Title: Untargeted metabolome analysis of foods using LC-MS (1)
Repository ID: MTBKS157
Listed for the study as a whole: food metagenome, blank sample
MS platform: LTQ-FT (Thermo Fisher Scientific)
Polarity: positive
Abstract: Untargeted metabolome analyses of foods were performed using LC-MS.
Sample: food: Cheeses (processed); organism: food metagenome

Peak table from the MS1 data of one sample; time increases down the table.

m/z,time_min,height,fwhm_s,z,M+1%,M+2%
823.443,45.97,2.4e5,9,-,-,-
1210.628,45.97,2.4e5,9,-,-,-
1211.050,45.97,2.3e5,9,-,-,-
1100.827,45.97,2.3e5,14,-,-,-
547.970,45.97,2.2e5,7,3,143,-
942.357,46.00,1.5e6,11,-,-,-
942.233,46.00,1.3e6,13,-,-,-
1076.550,46.00,1.2e6,13,-,-,-
709.994,46.00,1.2e6,13,-,-,-
1076.838,46.00,1.1e6,11,-,-,-
942.108,46.00,1.0e6,13,-,-,-
1076.981,46.00,9.5e5,11,-,-,-
710.195,46.00,8.2e5,13,-,-,-
941.982,46.00,7.7e5,11,2,118,-
1076.409,46.00,6.7e5,14,1,30,-
710.395,46.00,5.1e5,13,-,-,-
710.134,46.00,4.2e5,11,2,47,-
1077.267,46.00,4.2e5,11,-,-,-
1076.264,46.00,3.6e5,14,-,-,-
837.652,46.00,3.6e5,11,-,-,-
1049.798,46.00,3.5e5,13,-,-,-
1255.443,46.00,3.1e5,19,-,-,-
1256.060,46.00,3.0e5,11,-,-,-
709.883,46.00,2.9e5,11,1,30,-
1255.725,46.00,2.8e5,13,-,-,-
821.776,46.00,2.5e5,9,3,127,-
886.740,46.00,2.4e5,13,1,63,-
1265.186,46.00,2.4e5,13,2,105,-
709.794,46.03,1.3e6,14,-,-,-
1255.476,46.03,1.2e6,13,3,340,-
887.242,46.03,5.7e5,14,-,-,-
942.610,46.03,5.7e5,13,-,-,-
886.991,46.03,5.3e5,13,2,100,-
709.593,46.03,5.0e5,11,1,41,-
1077.123,46.03,4.7e5,14,-,-,-
964.144,46.03,3.2e5,11,-,-,-
1049.999,46.03,3.0e5,9,-,-,-
1049.597,46.06,3.7e5,11,-,-,-
1102.905,46.06,3.0e5,12,3,148,-
1079.126,46.06,2.5e5,11,-,-,-
1102.735,46.06,2.5e5,16,2,179,-
1040.858,46.06,2.4e5,9,-,-,-
963.944,46.06,2.3e5,14,-,-,-
802.521,46.09,4.3e5,12,1,40,-
401.763,46.09,2.9e5,10,2,62,-
1040.716,46.09,2.9e5,5,-,-,-
837.539,46.09,2.9e5,18,3,89,-
1103.403,46.12,2.4e5,12,-,-,-
1103.734,46.12,2.3e5,16,-,-,-
1103.072,46.15,3.1e5,16,2,92,-
902.478,46.15,2.7e5,10,-,-,-
681.623,46.15,2.3e5,9,-,-,-
925.389,46.18,5.7e5,16,-,-,-
1003.967,46.18,3.8e5,12,-,-,-
1233.664,46.18,2.6e5,10,-,-,-
822.788,46.18,2.3e5,9,-,-,-
1230.148,46.20,1.2e6,12,-,-,-
1230.015,46.20,9.6e5,16,-,-,-
1057.300,46.20,6.2e5,19,-,-,-
1057.444,46.20,5.4e5,17,-,-,-
923.217,46.20,4.8e5,12,-,-,-
1057.874,46.20,3.2e5,12,-,-,-
734.409,46.20,2.3e5,12,2,100,-
1054.442,46.23,1.2e6,17,2,170,-
1230.767,46.23,9.1e5,16,-,-,-
820.455,46.23,8.1e5,10,-,-,-
1056.014,46.23,6.4e5,17,-,-,-
1231.103,46.23,6.3e5,16,-,-,-
738.810,46.23,6.1e5,14,-,-,-
925.137,46.23,5.8e5,12,2,98,-
1056.158,46.23,4.8e5,14,-,-,-
922.761,46.23,4.4e5,9,3,98,-
738.609,46.23,4.1e5,17,-,-,-
1004.168,46.23,3.7e5,12,-,-,-
925.013,46.23,3.3e5,17,2,166,-
1004.369,46.23,3.2e5,12,-,-,-
822.569,46.23,2.7e5,17,3,108,-
1233.842,46.23,2.5e5,9,-,-,-
1077.870,46.23,2.5e5,16,-,-,-
1476.218,46.26,1.3e6,14,1,81,-
1054.665,46.26,7.6e5,14,1,44,-
739.008,46.26,7.1e5,7,-,-,-
1476.016,46.26,6.5e5,14,-,-,-
738.709,46.26,6.0e5,14,2,49,-
925.762,46.26,5.3e5,12,-,-,-
822.792,46.26,4.1e5,12,-,-,-
1057.729,46.26,3.9e5,16,-,-,-
394.588,46.26,3.5e5,22,-,-,-
1230.888,46.26,2.3e5,12,-,-,-
1078.450,46.26,2.3e5,19,-,-,-
896.529,46.29,9.3e5,16,1,48,-
738.910,46.29,6.0e5,17,-,-,-
1055.202,46.29,5.3e5,12,3,110,-
1054.520,46.29,4.8e5,12,-,-,-
822.680,46.29,3.9e5,12,-,-,-
1366.877,46.29,3.4e5,12,-,-,-
1257.690,46.29,3.2e5,16,2,107,-
1257.855,46.29,3.0e5,16,3,113,-
920.688,46.29,2.7e5,31,-,-,-
1366.987,46.32,5.5e5,7,-,-,-
